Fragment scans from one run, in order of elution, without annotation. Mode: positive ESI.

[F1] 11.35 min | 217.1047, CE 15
# Ion m/z|RA
217.104|100
211.971|47
205.794|40
201.112|53
200.803|35
189.047|49
183.914|35
176.852|40
162.110|62
161.102|73
160.818|44
155.196|84
148.076|47
146.097|58
144.899|64
137.839|53
131.057|86
121.066|64
121.048|73
119.113|75
119.055|40
107.060|35

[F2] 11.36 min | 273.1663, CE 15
# Ion m/z|RA
273.167|80
265.103|47
257.933|33
252.166|71
218.878|56
213.028|64
204.078|38
196.098|89
193.876|42
193.784|49
191.137|31
177.147|36
172.788|100
172.079|62
170.095|33
166.873|58
134.097|73
107.083|31

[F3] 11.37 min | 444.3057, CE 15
# Ion m/z|RA
430.774|78
425.134|90
394.051|100
384.234|49
378.076|31
370.119|39
301.163|31
244.844|33
228.085|59
184.890|39
155.106|37
132.876|31
120.064|39

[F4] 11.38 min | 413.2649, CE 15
# Ion m/z|RA
398.888|100
371.233|61
357.152|50
336.314|93
235.056|100
231.122|96
204.060|86
202.084|50
124.874|64
123.080|79

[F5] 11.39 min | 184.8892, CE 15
# Ion m/z|RA
172.088|100
142.120|46

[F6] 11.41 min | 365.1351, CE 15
# Ion m/z|RA
362.745|59
348.191|57
337.307|76
294.954|57
286.815|67
280.319|67
278.726|76
267.995|55
242.986|86
242.066|55
238.854|63
238.769|94
233.203|51
230.876|65
209.218|84
188.046|49
182.056|73
163.012|71
161.893|65
160.009|84
159.943|100
139.924|73

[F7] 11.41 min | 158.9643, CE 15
# Ion m/z|RA
147.092|66
146.080|46
144.085|100

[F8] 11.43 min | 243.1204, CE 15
# Ion m/z|RA
214.115|100
186.092|52
172.113|57
148.970|62
133.074|52
123.078|50
119.063|43
108.004|36

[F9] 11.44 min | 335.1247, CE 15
# Ion m/z|RA
237.112|42
165.085|31
126.973|31
104.039|100

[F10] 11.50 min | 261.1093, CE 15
# Ion m/z|RA
261.107|34
232.213|62
222.089|57
220.930|34
193.082|32
162.130|55
159.103|45
146.098|47
120.078|100
107.061|51

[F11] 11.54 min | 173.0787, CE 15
# Ion m/z|RA
167.140|51
164.204|51
164.047|70
161.160|41
158.096|43
145.067|41
144.114|68
139.841|41
128.050|65
120.126|51
117.030|51
116.051|41
108.066|100
107.071|53
100.073|38

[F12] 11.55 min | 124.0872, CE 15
# Ion m/z|RA
124.087|100

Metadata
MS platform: Waters SYNAPT G2-S
